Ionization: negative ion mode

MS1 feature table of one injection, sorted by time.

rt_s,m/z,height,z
470,151.892,7.4e0,-
470,178.977,7.1e0,-
470,136.870,7.1e0,-
470,165.905,5.1e0,-
471,161.866,1.7e1,-
471,141.867,1.2e1,-
471,206.981,8.1e0,-
471,134.899,7.1e0,-
471,209.841,4.9e0,-
471,199.803,2.0e1,-
471,112.983,5.1e0,-
472,162.838,3.4e1,-
472,184.860,6.1e0,-
472,197.808,3.2e1,-
472,143.865,7.1e0,-
472,271.851,5.1e0,-
473,170.838,3.6e1,-
473,115.919,3.4e1,-
473,160.842,2.8e1,-
473,352.859,5.1e0,-
473,125.873,3.6e1,-
473,170.833,3.2e1,-
473,134.894,1.1e1,-
473,210.959,4.1e0,-
474,145.926,1.2e1,-
474,122.895,9.1e0,-
474,127.871,2.3e1,-
474,152.902,4.1e0,-
475,217.865,6.1e0,-
475,101.949,4.5e0,-
475,322.757,4.3e0,-
475,179.842,6.1e0,-
476,137.009,3.9e1,-
477,405.277,7.1e0,-
477,146.884,4.4e0,-
477,199.848,4.2e0,-
477,195.810,2.4e1,-
477,229.022,7.1e0,-
478,557.312,5.1e0,-
478,145.930,1.2e1,-
479,162.838,3.3e1,-
479,127.872,2.5e1,-
479,115.923,2.7e1,-
479,155.876,6.1e0,-
479,205.853,5.1e0,-
479,112.986,5.1e0,-
479,126.886,5.0e0,-
481,199.802,1.8e1,-
481,183.014,1.5e1,-
481,352.842,5.1e0,-
481,172.828,2.9e1,-
482,197.812,3.0e1,-
482,100.929,1.1e1,-
483,100.934,1.6e1,-
483,135.901,9.1e0,-
483,118.995,6.1e0,-
483,184.863,5.1e0,-
483,134.987,1.1e1,-
484,164.836,1.6e1,-
484,562.098,1.5e1,-
484,103.923,1.5e1,-
484,143.870,5.2e0,-
484,195.809,2.5e1,-
484,153.873,6.1e0,-
484,190.933,5.1e0,-
485,201.804,4.1e0,-
485,172.831,3.1e1,-
485,122.894,9.1e0,-
485,177.849,5.1e0,-
485,124.889,4.1e0,-
486,534.126,4.9e0,-
487,118.990,6.1e0,-
487,118.921,7.1e0,-
487,155.866,7.1e0,-
488,125.873,3.1e1,-
488,141.869,7.2e0,-
488,101.930,6.1e0,-
488,555.277,4.1e0,-
488,127.870,2.7e1,-
488,146.936,1.6e1,-
488,200.855,4.1e0,-
489,170.834,3.4e1,-
489,117.924,1.3e1,-
489,180.860,4.3e0,-
490,161.863,1.8e1,-
490,103.919,1.5e1,-
490,143.866,1.0e1,-
491,102.949,3.2e1,-
491,162.838,3.2e1,-
491,173.873,1.3e1,-
491,100.932,1.2e1,-
491,168.836,2.3e1,-
491,195.810,2.1e1,-
492,112.984,7.1e0,-
492,160.844,4.2e1,-
493,137.009,4.4e1,-
493,157.861,6.9e0,-
493,563.091,7.1e0,-
494,174.830,1.7e1,-
494,129.867,6.1e0,-
494,117.929,1.7e1,-
494,180.867,9.1e0,-
494,136.875,8.1e0,-
494,190.928,6.2e0,-
495,164.837,1.3e1,-
496,173.866,9.7e0,-
496,189.863,5.3e0,-
496,148.901,5.1e0,-
496,159.867,1.6e1,-
496,112.986,6.1e0,-
498,136.891,8.1e0,-
499,134.987,1.0e1,-
499,183.010,1.0e1,-
499,218.863,8.8e0,-
499,195.812,2.8e1,-
499,100.930,1.2e1,-
499,118.928,7.1e0,-
499,177.850,5.5e0,-
499,169.877,4.1e0,-
500,170.833,3.6e1,-
500,102.946,2.0e1,-
500,182.858,7.1e0,-
500,893.453,4.1e0,-
500,168.836,3.0e1,-
500,314.740,5.1e0,-
501,160.844,3.2e1,-
502,118.993,7.9e0,-
502,172.826,2.8e1,-
503,218.870,7.1e0,-
503,144.914,5.1e0,-
504,178.978,1.2e1,-
504,176.834,6.1e0,-
504,113.928,4.1e0,-
504,138.859,4.1e0,-
505,117.928,1.7e1,-
505,136.873,9.0e0,-
505,207.841,1.1e1,-
505,162.983,1.0e1,-
506,137.010,3.8e1,-
506,162.837,3.3e1,-
506,147.889,7.6e0,-
507,137.006,3.7e1,-
507,183.015,1.4e1,-
507,129.874,9.1e0,-
507,197.806,3.6e1,-
507,195.809,3.3e1,-
507,151.874,7.1e0,-
507,194.904,4.1e0,-
508,160.841,3.4e1,-
508,172.834,3.2e1,-
508,143.863,1.0e1,-
508,145.939,6.1e0,-
509,125.875,3.7e1,-
509,112.987,7.1e0,-
509,206.969,1.0e1,-
509,178.865,6.1e0,-
510,136.875,1.3e1,-
510,263.858,6.1e0,-
511,197.808,3.9e1,-
511,115.919,3.3e1,-
511,122.888,5.1e0,-
511,262.858,9.1e0,-
512,159.863,1.8e1,-
512,173.871,1.1e1,-
512,145.926,1.3e1,-
512,163.866,8.6e0,-
513,100.931,1.6e1,-
513,178.972,7.1e0,-
513,142.899,4.1e0,-
514,195.815,3.2e1,-
515,187.846,6.1e0,-
516,102.949,2.7e1,-
516,263.864,5.1e0,-
517,125.873,4.1e1,-
517,199.805,2.2e1,-
517,249.152,4.1e0,-
519,145.927,1.2e1,-
519,103.924,9.8e0,-
519,118.930,9.3e0,-
519,136.912,7.8e0,-
519,122.893,5.9e0,-
520,127.873,2.7e1,-
520,174.829,1.9e1,-
520,141.865,1.1e1,-
520,126.875,7.1e0,-
520,137.900,6.1e0,-
521,160.844,3.4e1,-
521,173.871,1.5e1,-
521,159.866,1.5e1,-
521,153.877,4.1e0,-
522,197.808,4.2e1,-
522,162.838,3.5e1,-
522,114.933,1.4e1,-
522,174.833,1.6e1,-
522,146.935,1.3e1,-
523,157.862,7.1e0,-
523,122.899,6.1e0,-
523,150.913,5.1e0,-
523,120.897,5.1e0,-
523,137.008,4.3e1,-
523,100.928,1.4e1,-
523,162.984,1.1e1,-
523,178.859,7.1e0,-
523,123.905,7.0e0,-
524,102.950,2.1e1,-
524,206.973,1.0e1,-
524,153.877,4.1e0,-
525,183.014,2.0e1,-
525,176.832,1.0e1,-
525,170.834,3.9e1,-
525,103.923,1.1e1,-
525,141.873,8.1e0,-
525,328.761,4.1e0,-
526,174.875,1.2e1,-
526,126.878,8.1e0,-
526,145.931,1.0e1,-
528,101.934,8.1e0,-
528,165.846,6.1e0,-
529,123.894,7.1e0,-
529,177.856,6.1e0,-
529,457.788,5.1e0,-
530,134.891,1.4e1,-
530,122.895,1.2e1,-
530,178.977,8.7e0,-
530,135.899,7.1e0,-
530,199.803,2.9e1,-
530,129.866,9.1e0,-
530,174.876,9.1e0,-
530,179.845,8.1e0,-
531,160.842,4.1e1,-
531,127.873,2.2e1,-
531,174.827,1.5e1,-
531,177.845,8.1e0,-
531,165.861,4.1e0,-
531,172.830,4.4e1,-
531,195.808,3.1e1,-
531,100.931,1.9e1,-
532,143.859,4.6e0,-
532,197.811,4.4e1,-
533,125.930,5.1e0,-
534,151.882,6.1e0,-
534,110.938,4.1e0,-
534,112.988,4.1e0,-
535,197.805,4.5e1,-
535,137.009,3.0e1,-
536,117.926,1.5e1,-
536,138.865,6.1e0,-
536,647.007,1.4e1,-
537,510.021,1.6e1,-
537,125.870,3.9e1,1
537,176.839,1.1e1,-
537,135.900,1.0e1,-
539,143.869,1.4e1,-
539,183.016,1.0e1,-
539,172.834,3.8e1,-
539,162.839,3.8e1,-
540,151.873,7.0e0,-
540,160.840,3.6e1,-
540,102.947,2.1e1,-
540,172.875,6.1e0,-
541,112.978,4.1e0,-
542,174.831,1.7e1,-
542,339.195,1.2e1,-
543,103.919,1.4e1,-
543,684.004,4.1e0,-
543,195.814,3.3e1,-
543,162.986,1.1e1,-
543,532.094,8.1e0,-
544,168.835,3.0e1,-
544,510.026,1.4e1,-
545,187.975,4.1e0,-
545,177.842,4.1e0,-
545,675.966,6.1e0,-
545,180.845,5.1e0,-
545,179.841,4.1e0,-
546,100.933,1.7e1,-
546,236.104,1.6e1,-
546,502.094,1.1e1,-
546,178.982,9.8e0,-
546,520.047,1.7e1,-
546,145.931,1.1e1,-
546,122.891,9.0e0,-
547,138.873,9.1e0,-
547,134.892,1.7e1,-
547,206.825,7.1e0,-
547,129.873,5.9e0,-
547,328.752,4.1e0,-
548,170.834,5.5e1,-
548,531.092,2.8e1,-
549,101.940,6.1e0,-
550,117.927,1.5e1,-
550,221.153,1.3e1,-
550,114.931,8.1e0,-
551,520.068,1.5e1,-
551,162.837,3.2e1,-
551,102.948,2.2e1,-
551,262.849,9.1e0,-
551,318.722,8.1e0,-
552,168.837,4.2e1,-
552,125.872,3.4e1,-
552,127.871,2.5e1,-
552,236.111,2.2e1,-
552,675.996,6.1e0,-
552,128.930,5.4e0,-
553,153.877,9.1e0,-
553,174.829,2.7e1,-
553,182.862,8.1e0,-
554,197.808,4.9e1,-
554,293.177,1.3e1,-
554,112.983,5.1e0,-
554,320.739,5.1e0,-
554,104.929,4.1e0,-
555,115.920,3.9e1,-
555,117.928,2.3e1,-
555,141.870,1.4e1,-
556,137.008,3.5e1,-
556,164.835,1.8e1,-
556,161.860,1.5e1,-
556,162.983,9.1e0,-
556,135.897,6.8e0,-
557,647.017,1.0e1,-
557,122.892,8.1e0,-
558,146.933,1.2e1,-
558,170.833,5.1e1,-
559,197.806,5.1e1,-
559,115.921,3.2e1,-
559,236.105,1.8e1,-
559,146.939,1.0e1,-
559,163.836,5.9e0,-
560,531.079,1.9e1,-
560,112.987,7.1e0,-
560,128.930,5.1e0,-
560,528.086,9.1e0,-
561,164.840,1.2e1,-
561,152.905,4.1e0,-
561,101.935,6.4e0,-
561,120.905,4.1e0,-
562,141.870,1.0e1,-
562,207.839,9.1e0,-
562,243.795,5.1e0,-
562,125.875,4.0e1,-
562,270.867,5.2e0,-
563,163.864,1.1e1,-
563,183.013,1.2e1,-
563,140.868,4.1e0,-
564,134.869,7.7e0,-
564,216.860,4.7e0,-
564,103.917,1.3e1,-
564,138.868,8.1e0,-
564,118.996,5.1e0,-
565,115.918,3.8e1,-
565,171.897,5.1e0,-
565,368.971,3.7e1,-
565,201.799,1.0e1,-
565,147.892,6.1e0,-
566,179.838,7.1e0,-
566,157.865,6.1e0,-
566,199.808,3.1e1,-
566,178.846,1.4e1,-
567,138.873,7.4e0,-
567,129.868,6.1e0,-
567,328.753,5.1e0,-
567,126.884,4.1e0,-
567,209.836,4.1e0,-
568,160.839,5.5e1,-
568,126.936,4.1e0,-
569,200.850,4.1e0,-
569,137.006,2.7e1,-
570,136.875,1.7e1,-
570,136.905,7.7e0,-
570,117.927,2.3e1,-
570,173.835,4.1e0,-
571,207.928,4.1e0,-
571,137.011,2.9e1,-
571,174.829,2.0e1,-
571,146.936,1.4e1,-
571,112.985,7.1e0,-
571,128.928,5.1e0,-
572,161.860,1.9e1,-
572,135.898,9.2e0,-
573,187.847,9.1e0,-
573,176.836,9.1e0,-
573,262.848,8.1e0,-
573,100.918,9.7e0,-
574,114.934,1.1e1,-
574,145.929,9.3e0,-
574,129.868,9.1e0,-
574,179.839,7.1e0,-
574,182.863,6.1e0,-
574,138.874,9.3e0,-
574,201.798,7.1e0,-
574,295.790,5.1e0,-
574,118.902,4.7e0,-
575,172.831,4.8e1,-
575,115.920,3.1e1,-
575,157.866,7.8e0,-
576,127.870,2.9e1,-
576,316.727,1.7e1,-
577,168.985,1.1e1,-
577,162.980,8.1e0,-
